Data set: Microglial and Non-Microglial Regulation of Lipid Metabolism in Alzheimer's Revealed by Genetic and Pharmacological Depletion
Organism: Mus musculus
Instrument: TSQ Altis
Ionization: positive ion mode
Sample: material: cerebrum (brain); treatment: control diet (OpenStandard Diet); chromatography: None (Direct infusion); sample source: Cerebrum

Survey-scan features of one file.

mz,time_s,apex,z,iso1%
670.4,332,6.8e4,-,-
628.5,332,6.6e4,-,-
691.5,332,4.8e4,-,-
842.9,332,4.5e4,-,-
859.2,332,4.3e4,-,-
642.8,332,4.2e4,-,-
728.8,332,4.2e4,-,-
668.9,332,3.6e4,-,-
921.9,332,3.5e4,-,-
951.5,332,3.3e4,-,-
920.1,332,2.9e4,-,-
936.1,332,2.8e4,-,-
657.1,332,2.6e4,-,-
948.0,332,2.3e4,-,-
950.3,332,2.2e4,-,-
913.8,333,1.0e5,-,-
831.0,333,7.2e4,-,-
913.2,333,5.9e4,-,-
918.3,333,5.7e4,-,-
714.4,333,5.6e4,-,-
916.7,333,5.4e4,-,-
999.1,333,5.2e4,-,-
764.2,333,5.0e4,-,-
995.0,333,4.5e4,-,-
996.4,333,4.4e4,1,86
686.8,333,4.3e4,-,-
721.2,333,3.4e4,-,-
979.2,333,3.1e4,-,-
985.4,333,3.0e4,1,77
665.7,333,2.6e4,-,-
987.0,333,2.2e4,-,-
967.4,333,2.0e4,-,-
914.8,333,1.1e5,1,50
785.9,333,6.4e4,-,-
847.5,333,6.4e4,-,-
678.6,333,4.8e4,-,-
853.9,333,4.6e4,-,-
915.6,333,4.5e4,-,-
616.1,333,4.2e4,-,-
845.4,333,3.9e4,-,-
